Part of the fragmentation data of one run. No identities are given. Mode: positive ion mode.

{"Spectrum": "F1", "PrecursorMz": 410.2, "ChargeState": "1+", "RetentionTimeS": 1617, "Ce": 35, "mz": [245.1, 263.0, 310.2], "h": [100, 11, 7]}

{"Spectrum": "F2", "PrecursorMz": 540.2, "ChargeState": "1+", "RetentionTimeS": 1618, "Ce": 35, "mz": [228.0, 318.1, 319.1, 336.2, 337.0, 375.0, 521.2, 522.2, 531.4], "h": [6, 100, 69, 8, 7, 8, 57, 100, 6]}

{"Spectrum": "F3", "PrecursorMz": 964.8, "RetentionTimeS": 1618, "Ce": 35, "mz": [635.3, 678.0, 720.6, 721.4, 791.7, 794.6, 854.5, 874.0, 936.9], "h": [36, 20, 11, 26, 22, 15, 100, 44, 57]}

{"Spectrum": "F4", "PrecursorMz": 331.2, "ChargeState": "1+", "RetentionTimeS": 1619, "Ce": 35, "mz": [120.0, 166.0, 197.2, 200.2, 213.7, 259.2, 271.3, 284.9, 313.2, 314.2], "h": [6, 100, 5, 5, 9, 8, 7, 11, 47, 8]}

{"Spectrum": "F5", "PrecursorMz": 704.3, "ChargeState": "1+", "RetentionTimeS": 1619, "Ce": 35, "mz": [188.1, 479.4, 532.7, 540.2, 677.9], "h": [39, 63, 100, 46, 11]}

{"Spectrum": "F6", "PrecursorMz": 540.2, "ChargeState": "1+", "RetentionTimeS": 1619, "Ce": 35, "mz": [227.8, 318.1, 319.1, 336.2, 337.2, 432.5, 468.9, 521.4, 522.1, 531.2], "h": [5, 52, 65, 4, 4, 7, 6, 29, 100, 9]}

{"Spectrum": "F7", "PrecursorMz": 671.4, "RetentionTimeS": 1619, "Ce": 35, "mz": [226.3, 255.2, 272.2, 300.1, 354.2, 355.3, 411.3, 428.3, 440.3, 654.2], "h": [21, 26, 48, 36, 40, 81, 28, 100, 21, 43]}

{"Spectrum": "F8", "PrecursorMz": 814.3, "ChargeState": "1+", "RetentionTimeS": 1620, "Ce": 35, "mz": [240.0, 318.2, 323.4, 388.7, 521.1, 539.2, 583.4, 649.0, 795.6, 796.3], "h": [5, 17, 9, 6, 53, 19, 14, 10, 6, 100]}

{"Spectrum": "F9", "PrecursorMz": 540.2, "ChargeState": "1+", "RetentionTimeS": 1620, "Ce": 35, "mz": [168.0, 296.1, 318.1, 319.1, 336.1, 337.1, 432.2, 521.2, 522.2, 531.4], "h": [5, 5, 65, 72, 6, 12, 5, 38, 100, 10]}

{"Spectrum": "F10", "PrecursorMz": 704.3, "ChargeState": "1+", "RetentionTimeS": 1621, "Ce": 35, "mz": [472.2, 521.1, 540.1, 557.6, 576.6, 598.3, 610.8, 616.4, 657.0, 696.6], "h": [24, 15, 100, 19, 19, 14, 21, 34, 45, 13]}

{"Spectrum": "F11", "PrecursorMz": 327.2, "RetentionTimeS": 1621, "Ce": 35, "mz": [182.1, 210.0, 212.1, 228.1, 281.1, 309.1], "h": [28, 100, 5, 21, 5, 44]}

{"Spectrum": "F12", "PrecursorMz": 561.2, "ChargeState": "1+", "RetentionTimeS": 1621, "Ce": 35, "mz": [250.2, 340.2, 341.3, 358.2, 460.3, 461.3, 471.3, 489.3, 543.3, 544.3], "h": [7, 97, 16, 8, 55, 14, 9, 29, 100, 26]}

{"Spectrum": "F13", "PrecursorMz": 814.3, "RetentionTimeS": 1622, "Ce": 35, "mz": [276.1, 317.7, 318.3, 419.1, 521.1, 583.2, 652.6, 716.1, 723.5, 796.0], "h": [48, 35, 98, 22, 100, 43, 18, 33, 26, 87]}

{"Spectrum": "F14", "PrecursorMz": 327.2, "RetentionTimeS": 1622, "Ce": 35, "mz": [182.1, 210.0, 228.2, 281.0, 309.2], "h": [22, 100, 13, 6, 37]}

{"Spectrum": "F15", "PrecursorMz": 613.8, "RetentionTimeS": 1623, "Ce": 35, "mz": [305.2, 328.2, 448.1, 449.2, 500.5, 506.1, 566.4, 578.6, 595.3, 596.2], "h": [75, 21, 100, 37, 45, 39, 47, 38, 37, 15]}

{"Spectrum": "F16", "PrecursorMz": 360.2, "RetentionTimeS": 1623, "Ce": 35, "mz": [148.0, 185.1, 213.1, 245.0, 342.1], "h": [5, 16, 100, 16, 4]}

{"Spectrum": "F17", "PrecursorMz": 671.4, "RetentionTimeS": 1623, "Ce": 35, "mz": [210.0, 244.1, 272.2, 300.0, 354.3, 355.3, 372.5, 428.3, 654.0, 654.6], "h": [20, 42, 13, 37, 20, 38, 14, 100, 35, 17]}

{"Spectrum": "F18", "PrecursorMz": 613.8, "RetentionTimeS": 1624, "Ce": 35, "mz": [329.9, 373.4, 434.3, 448.3, 458.0, 550.6, 570.4, 577.7, 592.0, 596.3], "h": [32, 41, 26, 100, 26, 36, 35, 26, 31, 53]}

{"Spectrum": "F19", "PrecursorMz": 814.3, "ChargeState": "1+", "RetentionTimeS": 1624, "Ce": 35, "mz": [336.2, 388.4, 521.0, 587.2, 596.0, 658.0, 679.6, 796.1, 796.9], "h": [5, 14, 82, 10, 31, 4, 8, 100, 5]}

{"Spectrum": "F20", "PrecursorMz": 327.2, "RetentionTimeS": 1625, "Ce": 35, "mz": [182.1, 210.0, 228.1, 281.1, 309.2], "h": [22, 100, 11, 7, 35]}

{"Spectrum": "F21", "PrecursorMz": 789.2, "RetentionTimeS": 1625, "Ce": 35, "mz": [258.4, 292.2, 400.5, 467.4, 659.4, 699.3, 744.1, 771.3], "h": [54, 100, 86, 23, 31, 35, 66, 53]}

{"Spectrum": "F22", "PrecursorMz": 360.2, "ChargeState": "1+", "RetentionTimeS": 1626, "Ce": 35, "mz": [148.0, 185.1, 213.1, 245.1], "h": [7, 14, 100, 14]}

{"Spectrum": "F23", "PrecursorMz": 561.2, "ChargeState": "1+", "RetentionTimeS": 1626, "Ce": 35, "mz": [250.1, 340.1, 341.2, 358.2, 460.2, 461.2, 471.3, 489.4, 543.3, 544.3], "h": [6, 100, 18, 6, 49, 10, 8, 30, 86, 24]}

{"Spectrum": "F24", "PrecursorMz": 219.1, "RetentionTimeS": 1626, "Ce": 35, "mz": [132.0, 173.1, 201.1], "h": [42, 82, 100]}

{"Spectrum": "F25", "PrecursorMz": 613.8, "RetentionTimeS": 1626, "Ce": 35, "mz": [382.4, 388.8, 400.6, 404.2, 408.2, 499.4, 513.5, 552.8, 595.3, 596.2], "h": [100, 90, 31, 41, 51, 43, 77, 87, 54, 80]}

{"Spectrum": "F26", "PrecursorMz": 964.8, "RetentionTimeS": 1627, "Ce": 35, "mz": [694.3, 704.4, 719.5, 721.2, 733.3, 799.0, 819.3, 854.7, 928.7], "h": [25, 16, 19, 68, 35, 76, 100, 47, 27]}

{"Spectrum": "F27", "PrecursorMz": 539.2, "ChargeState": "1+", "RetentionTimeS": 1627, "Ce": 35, "mz": [228.0, 318.1, 336.1, 521.1], "h": [5, 100, 6, 81]}

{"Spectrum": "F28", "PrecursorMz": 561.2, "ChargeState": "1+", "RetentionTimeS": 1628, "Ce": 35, "mz": [250.1, 340.2, 341.3, 460.2, 461.4, 471.2, 489.3, 502.6, 543.3, 544.3], "h": [11, 100, 21, 40, 8, 10, 24, 8, 69, 26]}

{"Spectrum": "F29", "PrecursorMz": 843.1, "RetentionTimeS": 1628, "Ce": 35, "mz": [381.5, 417.5, 485.3, 521.2, 539.3, 550.7, 641.5, 654.9, 682.4], "h": [25, 32, 10, 12, 17, 64, 100, 16, 40]}

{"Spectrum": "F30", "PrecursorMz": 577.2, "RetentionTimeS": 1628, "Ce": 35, "mz": [356.0, 396.4, 400.3, 414.3, 444.3, 462.3, 476.4, 487.1, 518.4, 559.3], "h": [42, 11, 9, 15, 16, 53, 11, 15, 10, 100]}

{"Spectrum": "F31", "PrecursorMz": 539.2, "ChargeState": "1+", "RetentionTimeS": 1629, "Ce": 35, "mz": [227.9, 318.1, 336.0, 521.2], "h": [4, 100, 8, 76]}

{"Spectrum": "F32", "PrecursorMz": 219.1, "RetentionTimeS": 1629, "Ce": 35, "mz": [132.0, 173.0, 201.0], "h": [36, 70, 100]}

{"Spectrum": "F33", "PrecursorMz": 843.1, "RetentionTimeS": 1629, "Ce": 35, "mz": [410.1, 463.5, 494.4], "h": [100, 62, 35]}

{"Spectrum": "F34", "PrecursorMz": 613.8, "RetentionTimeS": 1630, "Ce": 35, "mz": [287.4, 369.4, 393.9, 400.4, 439.3, 445.4, 514.1, 516.1, 578.4, 605.6], "h": [37, 42, 54, 28, 25, 32, 100, 36, 48, 42]}

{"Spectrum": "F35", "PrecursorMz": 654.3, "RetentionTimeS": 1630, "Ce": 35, "mz": [354.4, 489.4, 490.1, 521.0, 536.7, 538.9, 541.2, 548.1, 636.4, 637.3], "h": [16, 17, 15, 29, 36, 100, 52, 12, 41, 56]}

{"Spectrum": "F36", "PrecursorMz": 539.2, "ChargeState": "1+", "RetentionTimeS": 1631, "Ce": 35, "mz": [318.1, 336.1, 521.2], "h": [100, 4, 85]}

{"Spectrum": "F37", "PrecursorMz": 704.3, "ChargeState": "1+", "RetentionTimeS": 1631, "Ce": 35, "mz": [549.5, 579.7, 686.1], "h": [48, 100, 50]}

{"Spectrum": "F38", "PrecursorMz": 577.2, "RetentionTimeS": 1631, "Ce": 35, "mz": [356.2, 374.0, 415.9, 434.4, 444.3, 462.3, 476.2, 541.6, 559.2, 569.2], "h": [51, 11, 22, 10, 22, 71, 38, 20, 100, 13]}

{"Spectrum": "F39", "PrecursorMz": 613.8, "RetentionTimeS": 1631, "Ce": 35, "mz": [378.5, 446.7, 448.2, 468.1, 479.9, 542.2, 564.9, 568.9, 577.3, 595.3], "h": [33, 33, 40, 36, 39, 34, 66, 56, 100, 55]}

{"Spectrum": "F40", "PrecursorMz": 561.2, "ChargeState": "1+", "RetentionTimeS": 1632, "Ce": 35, "mz": [340.2, 358.3, 460.3, 471.4, 489.4, 501.4, 543.3, 544.4], "h": [100, 7, 48, 5, 33, 9, 85, 5]}

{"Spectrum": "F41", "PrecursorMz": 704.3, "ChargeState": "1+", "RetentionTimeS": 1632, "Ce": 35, "mz": [444.6, 455.3, 472.8, 538.8, 555.3, 561.4, 602.6, 614.3, 686.0, 687.4], "h": [25, 49, 21, 22, 28, 100, 49, 17, 76, 48]}

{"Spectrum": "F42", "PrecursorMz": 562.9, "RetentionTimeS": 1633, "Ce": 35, "mz": [340.1, 341.2, 342.2, 460.4, 461.3, 472.3, 489.3, 490.3, 544.3, 545.3], "h": [60, 82, 15, 12, 32, 12, 9, 21, 100, 27]}

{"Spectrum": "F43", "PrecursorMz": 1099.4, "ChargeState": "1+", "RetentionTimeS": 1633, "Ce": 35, "mz": [337.3, 684.6, 753.9], "h": [23, 100, 16]}

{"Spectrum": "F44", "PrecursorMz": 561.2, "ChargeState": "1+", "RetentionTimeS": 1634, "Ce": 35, "mz": [244.1, 250.1, 340.2, 358.2, 460.2, 471.3, 489.4, 543.3, 544.4], "h": [4, 5, 100, 5, 43, 6, 26, 91, 7]}

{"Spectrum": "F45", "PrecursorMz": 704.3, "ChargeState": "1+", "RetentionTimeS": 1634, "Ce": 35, "mz": [597.4, 630.6, 667.8], "h": [49, 78, 100]}

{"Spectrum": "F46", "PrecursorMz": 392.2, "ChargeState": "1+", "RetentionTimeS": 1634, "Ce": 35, "mz": [120.0, 148.8, 166.1, 227.1, 368.1, 374.3], "h": [6, 4, 61, 100, 4, 5]}

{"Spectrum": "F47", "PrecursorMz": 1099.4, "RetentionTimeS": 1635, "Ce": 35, "mz": [379.4, 552.5, 754.6, 798.1, 1082.0], "h": [24, 21, 32, 100, 60]}

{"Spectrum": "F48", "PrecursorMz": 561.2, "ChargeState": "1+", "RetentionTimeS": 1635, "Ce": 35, "mz": [250.1, 340.2, 358.2, 460.2, 471.3, 489.3, 543.3, 544.4], "h": [8, 100, 5, 39, 8, 26, 86, 7]}

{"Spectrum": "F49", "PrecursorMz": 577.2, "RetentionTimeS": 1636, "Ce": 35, "mz": [259.9, 334.3, 356.2, 414.5, 416.1, 434.4, 444.2, 462.3, 476.3, 559.1], "h": [13, 11, 100, 9, 13, 11, 12, 45, 39, 52]}

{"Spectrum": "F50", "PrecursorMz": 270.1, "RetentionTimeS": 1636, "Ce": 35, "mz": [109.9, 156.0, 224.2, 252.0], "h": [8, 100, 73, 62]}

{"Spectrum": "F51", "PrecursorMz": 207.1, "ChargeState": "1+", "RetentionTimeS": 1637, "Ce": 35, "mz": [89.0, 133.0, 145.1, 151.1, 159.5, 161.1, 178.7, 189.1], "h": [8, 45, 41, 100, 4, 13, 31, 32]}

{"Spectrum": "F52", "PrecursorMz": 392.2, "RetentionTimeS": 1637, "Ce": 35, "mz": [165.9, 227.1, 262.0, 276.6, 333.4], "h": [70, 100, 5, 8, 6]}

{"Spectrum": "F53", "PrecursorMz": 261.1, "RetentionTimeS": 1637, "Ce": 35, "mz": [129.0, 147.1, 243.1], "h": [20, 8, 100]}

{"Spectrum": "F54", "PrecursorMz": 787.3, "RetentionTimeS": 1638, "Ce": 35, "mz": [379.1, 430.9, 524.0, 555.5, 700.8, 746.5, 748.0, 749.2, 768.4, 769.1], "h": [36, 34, 56, 27, 55, 46, 100, 33, 52, 43]}

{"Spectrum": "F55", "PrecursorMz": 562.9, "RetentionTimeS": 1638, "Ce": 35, "mz": [340.1, 341.1, 342.2, 461.3, 462.3, 489.4, 490.3, 491.4, 544.3, 545.4], "h": [49, 88, 16, 52, 10, 10, 32, 8, 100, 23]}

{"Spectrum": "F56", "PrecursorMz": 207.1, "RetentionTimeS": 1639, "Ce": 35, "mz": [100.8, 119.9, 133.0, 145.1, 151.0, 160.9, 179.0, 189.1], "h": [8, 6, 28, 16, 100, 11, 35, 18]}

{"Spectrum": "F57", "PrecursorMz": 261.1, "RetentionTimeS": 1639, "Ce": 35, "mz": [129.0, 147.1, 243.1], "h": [19, 8, 100]}

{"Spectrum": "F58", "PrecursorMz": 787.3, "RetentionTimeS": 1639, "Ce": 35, "mz": [540.5, 541.2, 561.2, 622.4, 626.4, 638.5, 656.1, 733.5, 768.4], "h": [29, 45, 100, 76, 14, 83, 22, 94, 36]}

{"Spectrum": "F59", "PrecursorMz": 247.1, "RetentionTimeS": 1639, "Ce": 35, "mz": [104.0, 116.0, 182.1, 199.2, 201.1, 229.0, 230.1], "h": [25, 100, 5, 12, 18, 52, 51]}

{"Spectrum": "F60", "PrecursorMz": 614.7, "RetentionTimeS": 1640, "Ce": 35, "mz": [257.1, 377.1, 483.3, 550.5, 551.9, 571.1, 596.3], "h": [52, 28, 26, 100, 51, 19, 35]}

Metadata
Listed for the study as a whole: food metagenome, blank sample
MS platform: LTQ-FT (Thermo Fisher Scientific)
This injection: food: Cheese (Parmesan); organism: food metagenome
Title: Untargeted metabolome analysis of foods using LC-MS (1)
